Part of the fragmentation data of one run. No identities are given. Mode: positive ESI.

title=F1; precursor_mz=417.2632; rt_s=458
m/z & Height [%] \\
294.1421 & 14 \\
293.1371 & 100 \\
275.1297 & 27 \\
273.1509 & 7 \\
257.1218 & 8 \\
235.0950 & 9 \\
223.0921 & 8 \\
221.0820 & 19 \\
217.0845 & 12 \\
203.0706 & 33 \\

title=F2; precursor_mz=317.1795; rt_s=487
m/z & Height [%] \\
317.1792 & 100 \\
297.1404 & 6 \\
279.1210 & 6 \\
239.0987 & 6 \\
209.0840 & 7 \\
128.9848 & 6 \\

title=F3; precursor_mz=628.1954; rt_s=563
m/z & Height [%] \\
371.1021 & 22 \\
359.0287 & 22 \\
357.0679 & 18 \\
356.0705 & 32 \\
355.0703 & 100 \\
299.0623 & 51 \\
285.0099 & 41 \\
281.0528 & 18 \\
225.0433 & 23 \\
223.0638 & 65 \\

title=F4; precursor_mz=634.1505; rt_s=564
m/z & Height [%] \\
634.1505 & 100 \\
358.0686 & 48 \\
357.0690 & 93 \\
356.0701 & 43 \\
355.0710 & 28 \\
301.0589 & 26 \\
300.0619 & 26 \\
285.0092 & 29 \\
225.0543 & 33 \\
223.0630 & 37 \\

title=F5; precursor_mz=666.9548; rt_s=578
m/z & Height [%] \\
311.2950 & 50 \\
203.1308 & 100 \\
87.0439 & 62 \\

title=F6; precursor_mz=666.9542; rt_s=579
m/z & Height [%] \\
663.4699 & 30 \\
646.4295 & 30 \\
87.0451 & 100 \\

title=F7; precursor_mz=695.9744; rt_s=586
m/z & Height [%] \\
693.4549 & 15 \\
365.1036 & 20 \\
233.1778 & 20 \\
226.9506 & 16 \\
203.1259 & 33 \\
88.0466 & 20 \\
87.0445 & 100 \\
81.0325 & 21 \\

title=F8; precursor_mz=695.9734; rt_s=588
m/z & Height [%] \\
693.4327 & 15 \\
675.4572 & 21 \\
365.1086 & 17 \\
203.1268 & 31 \\
145.0858 & 23 \\
117.0911 & 31 \\
88.0472 & 18 \\
87.0452 & 100 \\

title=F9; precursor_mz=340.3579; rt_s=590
m/z & Height [%] \\
340.3581 & 100 \\
88.0759 & 13 \\

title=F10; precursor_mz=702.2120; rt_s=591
m/z & Height [%] \\
698.9482 & 35 \\
429.0881 & 29 \\
371.1009 & 34 \\
359.0272 & 45 \\
356.0740 & 37 \\
355.0692 & 100 \\
299.0630 & 59 \\
297.0836 & 27 \\
285.0114 & 34 \\
223.0635 & 42 \\

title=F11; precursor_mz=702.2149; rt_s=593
m/z & Height [%] \\
698.9559 & 34 \\
429.0909 & 20 \\
371.1039 & 22 \\
359.0297 & 35 \\
357.0663 & 18 \\
356.0711 & 33 \\
355.0702 & 100 \\
299.0626 & 31 \\
285.0098 & 18 \\
223.0637 & 37 \\

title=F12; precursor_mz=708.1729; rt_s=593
m/z & Height [%] \\
708.1740 & 100 \\
706.4899 & 13 \\
706.1463 & 17 \\
705.8091 & 13 \\
705.4838 & 11 \\
373.0988 & 10 \\
359.0659 & 9 \\
357.0712 & 21 \\
356.0690 & 12 \\
355.0698 & 12 \\

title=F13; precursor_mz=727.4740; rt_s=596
m/z & Height [%] \\
727.4737 & 100 \\
704.4669 & 4 \\
203.1266 & 6 \\
145.0879 & 6 \\
87.0448 & 28 \\

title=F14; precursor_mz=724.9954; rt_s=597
m/z & Height [%] \\
704.9756 & 21 \\
475.2937 & 25 \\
365.1083 & 16 \\
319.2122 & 19 \\
261.1710 & 15 \\
203.1259 & 23 \\
200.1267 & 25 \\
88.0470 & 15 \\
87.0452 & 100 \\

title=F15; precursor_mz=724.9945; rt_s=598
m/z & Height [%] \\
704.4734 & 24 \\
591.3759 & 21 \\
341.1990 & 17 \\
261.1728 & 21 \\
233.1757 & 22 \\
229.1429 & 18 \\
203.1301 & 55 \\
117.0922 & 21 \\
87.0451 & 100 \\

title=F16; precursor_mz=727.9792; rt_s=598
m/z & Height [%] \\
727.9750 & 100 \\
704.4682 & 4 \\
87.0446 & 27 \\

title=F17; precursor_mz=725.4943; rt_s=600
m/z & Height [%] \\
203.1274 & 27 \\
87.0462 & 100 \\

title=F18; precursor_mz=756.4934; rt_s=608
m/z & Height [%] \\
756.4948 & 100 \\
733.9911 & 2 \\
733.4935 & 4 \\
365.1058 & 2 \\
261.1715 & 3 \\
203.1279 & 6 \\
200.1235 & 6 \\
145.0858 & 2 \\
88.0477 & 2 \\
87.0450 & 24 \\

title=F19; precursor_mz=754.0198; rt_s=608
m/z & Height [%] \\
707.4590 & 13 \\
475.2859 & 12 \\
341.1965 & 14 \\
261.1721 & 16 \\
226.9478 & 12 \\
203.1287 & 41 \\
175.1345 & 17 \\
87.0448 & 100 \\

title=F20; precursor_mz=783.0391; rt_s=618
m/z & Height [%] \\
781.1918 & 26 \\
621.4326 & 19 \\
447.2960 & 21 \\
261.1708 & 31 \\
233.1756 & 24 \\
203.1276 & 36 \\
145.0849 & 21 \\
117.0909 & 19 \\
115.0763 & 24 \\
87.0455 & 100 \\

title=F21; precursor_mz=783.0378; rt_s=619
m/z & Height [%] \\
781.1879 & 100 \\
447.2950 & 23 \\
409.2641 & 24 \\
358.0666 & 27 \\
357.0656 & 39 \\
355.0715 & 29 \\
203.1296 & 47 \\
200.1235 & 23 \\
117.0891 & 23 \\
87.0453 & 99 \\

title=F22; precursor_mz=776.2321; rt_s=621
m/z & Height [%] \\
429.0905 & 28 \\
371.1028 & 40 \\
359.0324 & 30 \\
357.0698 & 24 \\
356.0699 & 46 \\
355.0696 & 100 \\
299.0632 & 42 \\
285.0127 & 27 \\
281.0523 & 17 \\
223.0649 & 33 \\

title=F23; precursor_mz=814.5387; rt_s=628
m/z & Height [%] \\
814.5378 & 100 \\
812.5651 & 4 \\
812.0576 & 5 \\
261.1684 & 4 \\
203.1292 & 8 \\
200.1207 & 7 \\
87.0445 & 14 \\

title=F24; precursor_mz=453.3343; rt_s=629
m/z & Height [%] \\
453.3309 & 13 \\
205.0449 & 5 \\
188.0365 & 8 \\
187.0370 & 100 \\
184.8869 & 10 \\

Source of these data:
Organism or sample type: Mus musculus
Mass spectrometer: maXis
Preparation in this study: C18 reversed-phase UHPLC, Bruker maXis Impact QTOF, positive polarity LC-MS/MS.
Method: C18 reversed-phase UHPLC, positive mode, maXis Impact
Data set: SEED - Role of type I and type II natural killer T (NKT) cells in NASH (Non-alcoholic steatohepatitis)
